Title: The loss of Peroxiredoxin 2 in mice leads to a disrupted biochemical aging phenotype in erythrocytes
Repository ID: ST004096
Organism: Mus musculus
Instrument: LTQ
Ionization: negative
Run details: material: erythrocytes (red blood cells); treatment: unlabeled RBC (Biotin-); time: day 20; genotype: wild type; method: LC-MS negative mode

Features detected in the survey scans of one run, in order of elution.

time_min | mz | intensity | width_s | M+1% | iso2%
6.42 | 327.8 | 1.2e3 | 3 | - | -
6.42 | 433.4 | 1.2e3 | 3 | - | -
6.42 | 620.7 | 1.1e3 | 3 | - | -
6.42 | 464.7 | 1.1e3 | 6 | - | -
6.42 | 478.7 | 1.1e3 | 4 | - | -
6.42 | 511.4 | 1.0e3 | 4 | - | -
6.42 | 480.3 | 1.0e3 | 1 | - | -
6.42 | 289.7 | 9.9e2 | 2 | - | -
6.42 | 844.1 | 9.8e2 | 1 | - | -
6.43 | 314.6 | 2.9e3 | 5 | - | -
6.43 | 468.7 | 1.3e3 | 2 | - | -
6.43 | 336.5 | 1.2e3 | 2 | - | -
6.43 | 597.6 | 1.1e3 | 3 | - | -
6.43 | 309.3 | 1.0e3 | 7 | - | -
6.43 | 576.7 | 9.9e2 | 2 | - | -
6.43 | 393.6 | 9.7e2 | 2 | - | -
6.43 | 448.8 | 2.2e3 | 3 | - | -
6.43 | 287.4 | 1.7e3 | 11 | - | -
6.43 | 394.9 | 1.7e3 | 4 | - | -
6.43 | 396.0 | 1.5e3 | 4 | - | -
6.43 | 434.5 | 1.5e3 | 4 | - | -
6.43 | 522.7 | 1.2e3 | 3 | - | -
6.43 | 494.5 | 1.1e3 | 5 | - | -
6.43 | 435.8 | 1.0e3 | 7 | - | -
6.43 | 509.9 | 9.8e2 | 4 | - | -
6.43 | 469.4 | 9.8e2 | 3 | - | -
6.43 | 616.4 | 9.2e2 | 3 | - | -
6.44 | 491.6 | 1.4e3 | 4 | - | -
6.44 | 473.0 | 1.4e3 | 4 | - | -
6.44 | 411.2 | 1.3e3 | 2 | - | -
6.44 | 513.8 | 1.2e3 | 3 | - | -
6.44 | 471.4 | 1.1e3 | 3 | - | -
6.44 | 559.4 | 1.1e3 | 3 | - | -
6.44 | 612.8 | 9.6e2 | 3 | - | -
6.45 | 356.3 | 2.9e3 | 5 | - | -
6.45 | 414.5 | 1.4e3 | 2 | - | -
6.45 | 387.7 | 1.3e3 | 6 | - | -
6.45 | 397.0 | 1.3e3 | 6 | - | -
6.45 | 577.3 | 9.2e2 | 4 | - | -
6.45 | 194.2 | 2.8e3 | 12 | - | -
6.45 | 250.1 | 2.5e3 | 2 | - | -
6.45 | 437.2 | 2.3e3 | 3 | 30 | -
6.45 | 424.5 | 1.8e3 | 2 | - | -
6.45 | 373.5 | 1.5e3 | 5 | - | -
6.45 | 394.5 | 1.3e3 | 3 | - | -
6.45 | 455.7 | 1.2e3 | 4 | - | -
6.45 | 483.3 | 1.1e3 | 3 | - | -
6.45 | 359.8 | 1.0e3 | 2 | - | -
6.45 | 449.7 | 9.7e2 | 2 | - | -
6.46 | 310.7 | 1.7e3 | 5 | - | -
6.46 | 466.8 | 1.1e3 | 6 | - | -
6.46 | 504.6 | 9.7e2 | 2 | - | -
6.46 | 305.7 | 9.4e2 | 3 | - | -
6.46 | 452.9 | 9.2e2 | 4 | - | -
6.47 | 368.8 | 2.0e3 | 3 | - | -
6.47 | 413.5 | 1.9e3 | 2 | 37 | -
6.47 | 265.2 | 1.6e3 | 7 | - | -
6.47 | 288.3 | 1.2e3 | 4 | - | -
6.47 | 437.7 | 1.1e3 | 6 | - | -
6.47 | 638.7 | 9.6e2 | 2 | - | -
6.48 | 315.3 | 1.9e3 | 4 | - | -
6.48 | 401.6 | 1.3e3 | 3 | - | -
6.48 | 304.5 | 1.2e3 | 5 | - | -
6.48 | 369.2 | 1.2e3 | 4 | - | -
6.48 | 474.8 | 9.7e2 | 8 | - | -
6.48 | 498.6 | 9.2e2 | 7 | - | -
6.49 | 275.1 | 2.0e3 | 8 | - | -
6.49 | 363.1 | 1.9e3 | 8 | - | -
6.49 | 398.3 | 1.4e3 | 7 | - | -
6.49 | 564.8 | 1.2e3 | 4 | - | -
6.49 | 634.2 | 1.1e3 | 2 | - | -
6.49 | 477.8 | 1.0e3 | 2 | - | -
6.49 | 349.8 | 9.6e2 | 3 | - | -
6.49 | 274.3 | 2.7e3 | 6 | - | -
6.49 | 315.7 | 2.1e3 | 7 | - | -
6.49 | 376.9 | 9.2e2 | 4 | - | -
6.50 | 120.3 | 4.1e3 | 14 | - | -
6.50 | 374.8 | 1.2e3 | 2 | - | -
6.50 | 416.7 | 1.1e3 | 4 | - | -
6.50 | 477.1 | 1.1e3 | 3 | - | -
6.50 | 308.5 | 1.1e3 | 4 | - | -
6.50 | 262.9 | 1.0e3 | 3 | - | -
6.51 | 273.2 | 1.6e3 | 7 | - | -
6.51 | 366.7 | 1.2e3 | 4 | - | -
6.51 | 419.8 | 1.2e3 | 4 | - | -
6.51 | 395.8 | 9.9e2 | 5 | - | -
6.51 | 327.3 | 1.7e3 | 6 | - | -
6.51 | 302.1 | 1.3e3 | 4 | - | -
6.51 | 336.9 | 1.1e3 | 5 | - | -
6.52 | 375.8 | 1.2e3 | 3 | - | -
6.52 | 458.3 | 1.0e3 | 4 | - | -
6.52 | 408.8 | 9.8e2 | 2 | - | -
6.52 | 359.6 | 9.4e2 | 3 | - | -
6.53 | 480.7 | 1.3e3 | 3 | - | -
6.53 | 234.4 | 1.2e3 | 4 | - | -
6.53 | 258.3 | 1.1e3 | 3 | - | -
6.53 | 345.1 | 1.1e3 | 2 | - | -
6.53 | 561.8 | 9.2e2 | 4 | - | -
6.54 | 275.9 | 1.1e3 | 4 | - | -
6.54 | 454.9 | 1.1e3 | 4 | - | -
6.54 | 326.2 | 1.0e3 | 7 | - | -
6.54 | 665.8 | 9.5e2 | 3 | - | -
6.55 | 404.7 | 1.3e3 | 5 | - | -
6.55 | 324.7 | 1.0e3 | 4 | - | -
6.57 | 373.6 | 1.2e3 | 5 | - | -
6.58 | 443.1 | 1.2e3 | 3 | - | -
6.58 | 468.9 | 1.0e3 | 5 | - | -
6.58 | 326.5 | 9.8e2 | 5 | - | -
6.58 | 294.3 | 9.7e2 | 8 | - | -
6.59 | 338.1 | 1.5e3 | 4 | - | -
6.59 | 384.8 | 9.3e2 | 4 | - | -
6.60 | 328.9 | 1.7e3 | 10 | - | -
6.60 | 434.6 | 9.6e2 | 2 | - | -
6.60 | 274.9 | 1.9e3 | 5 | - | -
6.60 | 339.1 | 1.1e3 | 2 | - | -
6.60 | 462.6 | 9.9e2 | 4 | - | -
6.63 | 327.2 | 1.1e3 | 6 | - | -
6.64 | 287.2 | 2.3e3 | 21 | - | -
6.64 | 272.6 | 1.6e3 | 5 | - | -
6.64 | 295.8 | 1.1e3 | 1 | - | -
6.64 | 302.4 | 1.0e3 | 7 | - | -
6.64 | 273.8 | 9.8e2 | 5 | - | -
6.66 | 315.8 | 1.9e3 | 4 | - | -
6.66 | 363.3 | 1.2e3 | 10 | - | -
6.66 | 380.1 | 9.9e2 | 2 | - | -
6.70 | 374.8 | 1.1e3 | 5 | - | -
6.71 | 288.2 | 1.8e3 | 13 | - | -
6.71 | 265.0 | 9.7e2 | 4 | - | -
6.73 | 244.9 | 2.0e3 | 6 | - | -
6.73 | 260.6 | 9.7e2 | 5 | - | -
6.73 | 312.6 | 1.2e3 | 7 | - | -
6.73 | 484.9 | 1.1e3 | 4 | - | -
6.74 | 234.1 | 1.1e3 | 13 | - | -
6.75 | 296.6 | 1.1e3 | 5 | - | -
6.75 | 294.8 | 9.6e2 | 3 | - | -
6.76 | 258.3 | 1.3e3 | 6 | - | -
6.76 | 350.3 | 1.0e3 | 5 | - | -
6.76 | 304.7 | 9.4e2 | 3 | - | -
6.78 | 194.3 | 2.3e3 | 10 | - | -
6.79 | 120.3 | 5.6e3 | 11 | - | -
6.79 | 372.7 | 1.7e3 | 5 | - | -
6.80 | 315.9 | 1.6e3 | 3 | - | -
6.80 | 329.5 | 9.9e2 | 3 | - | -
6.80 | 309.3 | 9.7e2 | 6 | - | -
6.80 | 328.4 | 9.2e2 | 9 | - | -
6.83 | 262.1 | 1.1e3 | 9 | - | -
6.86 | 302.3 | 1.3e3 | 4 | - | -
6.86 | 332.7 | 9.8e2 | 4 | - | -
6.87 | 222.6 | 2.1e3 | 4 | - | -
6.87 | 407.0 | 1.1e3 | 7 | - | -
6.88 | 234.2 | 1.4e3 | 6 | - | -
6.89 | 344.6 | 9.3e2 | 3 | - | -
6.89 | 263.1 | 1.0e3 | 16 | - | -
6.91 | 282.5 | 2.9e3 | 2 | - | -
6.95 | 316.5 | 3.2e3 | 12 | - | -
6.95 | 268.2 | 9.8e2 | 3 | - | -
6.95 | 266.4 | 1.3e3 | 7 | - | -
6.95 | 314.5 | 1.3e3 | 4 | - | -
6.95 | 238.3 | 1.1e3 | 4 | - | -
6.96 | 294.8 | 9.2e2 | 3 | - | -
6.98 | 258.4 | 1.0e3 | 5 | - | -
6.99 | 296.5 | 9.2e2 | 5 | - | -
7.00 | 259.1 | 1.9e3 | 6 | - | -
7.00 | 363.3 | 1.2e3 | 6 | - | -
7.01 | 329.2 | 1.3e3 | 4 | - | -
7.02 | 373.1 | 1.4e3 | 6 | - | -
7.02 | 294.5 | 1.2e3 | 2 | - | -
7.02 | 262.0 | 1.2e3 | 2 | - | -
7.03 | 338.5 | 1.3e3 | 4 | - | -
7.03 | 350.2 | 1.2e3 | 5 | - | -
7.03 | 328.9 | 1.2e3 | 9 | - | -
7.04 | 111.3 | 3.2e3 | 3 | - | -
7.05 | 312.3 | 9.7e2 | 5 | - | -
7.05 | 276.1 | 9.6e2 | 6 | - | -
7.06 | 258.9 | 2.5e3 | 13 | - | -
7.06 | 362.5 | 9.3e2 | 1 | - | -
7.08 | 280.4 | 9.6e2 | 9 | - | -
7.08 | 274.4 | 1.4e3 | 2 | - | -
7.08 | 315.6 | 1.2e3 | 6 | - | -
7.10 | 350.5 | 1.1e3 | 8 | - | -
7.12 | 302.2 | 1.2e3 | 5 | - | -
7.13 | 379.0 | 1.5e3 | 2 | - | -
7.14 | 325.1 | 9.9e2 | 6 | - | -
7.14 | 372.5 | 9.5e2 | 6 | - | -
7.14 | 373.2 | 9.2e2 | 4 | - | -
7.15 | 222.1 | 1.9e3 | 4 | - | -
7.15 | 204.1 | 1.8e3 | 3 | - | -
7.15 | 315.0 | 1.5e3 | 4 | - | -
7.15 | 272.9 | 1.5e3 | 7 | - | -
7.15 | 262.4 | 1.2e3 | 2 | - | -
7.15 | 312.7 | 9.8e2 | 5 | - | -
7.15 | 240.4 | 9.2e2 | 5 | - | -
7.17 | 266.4 | 1.7e3 | 12 | - | -
7.17 | 268.6 | 1.2e3 | 9 | - | -
7.18 | 363.1 | 1.2e3 | 6 | - | -
7.18 | 258.5 | 1.1e3 | 3 | - | -
7.18 | 298.3 | 9.7e2 | 7 | - | -
7.20 | 328.8 | 1.2e3 | 8 | - | -
7.21 | 120.4 | 7.0e3 | 6 | - | -
7.21 | 331.5 | 9.9e2 | 9 | - | -
